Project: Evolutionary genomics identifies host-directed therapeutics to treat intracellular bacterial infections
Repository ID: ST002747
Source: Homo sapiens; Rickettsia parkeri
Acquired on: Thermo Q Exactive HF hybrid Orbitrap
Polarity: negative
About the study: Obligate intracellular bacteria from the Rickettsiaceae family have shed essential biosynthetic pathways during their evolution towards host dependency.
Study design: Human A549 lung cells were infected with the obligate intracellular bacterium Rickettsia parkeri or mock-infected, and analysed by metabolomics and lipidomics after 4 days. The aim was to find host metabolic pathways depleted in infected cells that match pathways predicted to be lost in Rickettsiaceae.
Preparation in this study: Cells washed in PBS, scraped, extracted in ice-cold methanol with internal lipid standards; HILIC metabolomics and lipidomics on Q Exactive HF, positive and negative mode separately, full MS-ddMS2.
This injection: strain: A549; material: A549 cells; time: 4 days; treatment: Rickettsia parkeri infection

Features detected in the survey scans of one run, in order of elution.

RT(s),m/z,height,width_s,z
237,657.4964,1.9e5,2,-
237,730.4678,1.6e6,9,-
237,740.5242,3.8e5,3,1
237,425.3635,3.5e5,3,-
237,851.5064,2.5e5,4,1
237,731.4859,5.7e5,6,1
237,465.4310,5.0e5,3,1
237,806.5549,4.4e5,3,-
237,708.4838,4.3e5,3,1
237,559.3471,3.1e5,23,-
238,792.5416,2.8e5,3,-
238,443.3528,2.2e5,3,-
238,820.6088,7.7e5,4,1
238,349.3111,5.1e5,3,1
238,568.3493,3.8e5,3,1
238,754.5040,2.5e5,5,-
238,738.5097,2.4e5,4,-
238,913.5087,2.0e5,4,-
239,693.4719,1.1e6,3,1
239,806.5931,5.3e5,4,1
239,1040.2152,5.0e5,2,1
239,875.5055,6.0e5,4,1
239,833.5105,5.6e5,6,1
239,504.3731,2.8e5,3,-
239,878.4804,2.0e5,3,-
240,834.5880,5.8e5,4,1
240,820.5705,3.2e5,3,1
240,1167.7006,3.1e5,3,1
240,861.4919,2.6e5,3,-
240,919.5565,3.4e5,4,1
240,1516.8352,3.1e5,3,1
240,800.5095,2.1e5,3,-
240,624.4615,7.6e5,4,1
240,610.4454,5.6e5,4,1
240,339.3266,2.2e5,10,-
241,731.4703,6.3e5,5,-
241,787.9268,2.5e5,3,2
241,767.4867,5.0e5,4,-
241,397.3684,4.4e5,8,-
241,492.3823,3.5e5,4,1
241,582.3645,2.5e5,3,-
241,488.3783,2.2e5,2,-
242,757.5037,7.7e5,8,1
242,905.5177,2.7e5,4,1
242,802.3091,6.8e5,3,1
242,716.5241,5.8e5,3,-
242,1436.7864,3.8e5,3,1
242,780.4828,3.4e5,4,-
242,438.3953,2.2e5,3,-
243,520.3771,1.9e6,4,1
243,726.2654,9.3e5,3,-
243,301.7951,6.9e5,1,-
243,433.3353,6.5e5,47,-
243,781.5039,5.9e5,5,-
243,903.5640,5.7e5,4,-
243,766.5406,3.1e5,4,-
243,832.5715,2.8e5,3,1
243,1540.0092,7.3e5,4,1
243,1355.2860,3.6e5,3,-
243,706.9000,3.1e5,3,-
243,407.3528,2.2e5,3,-
244,901.5207,1.4e6,4,1
244,1590.0257,5.2e5,3,1
244,919.4443,5.0e5,4,1
244,887.5064,4.9e5,5,1
244,983.5267,2.8e5,4,-
244,818.5560,2.0e5,3,-
244,505.3532,2.3e5,6,-
244,434.3383,2.2e5,10,-
244,722.3149,8.1e5,3,-
244,904.4956,2.2e5,4,-
245,411.3477,3.6e5,4,-
245,250.1445,2.9e5,2,-
245,821.4793,2.7e5,3,-
245,522.3929,2.3e5,3,-
245,1566.0261,1.1e6,4,1
245,732.5196,4.2e5,7,-
245,338.1973,2.6e5,12,-
245,1144.6502,2.3e5,3,-
246,1233.7084,7.8e5,3,1
246,1152.2080,5.2e5,3,1
246,806.5934,2.0e5,3,-
246,550.3880,2.6e5,2,-
246,820.2888,2.2e5,4,-
247,734.4983,1.0e6,8,1
247,1143.6467,3.6e5,3,-
247,310.2023,2.6e5,12,-
247,667.4350,2.3e5,5,-
247,808.5684,2.1e5,3,-
247,719.5347,8.8e5,3,1
247,705.5198,6.5e5,3,-
247,1492.0105,4.1e5,6,1
247,834.3043,2.5e5,2,-
247,681.5673,2.2e5,9,-
248,617.4190,1.2e6,6,-
248,782.5354,9.1e5,3,-
248,570.3468,2.2e5,12,-
248,860.6040,2.0e5,6,-
248,807.5198,1.2e6,5,1
248,519.3480,3.4e5,5,-
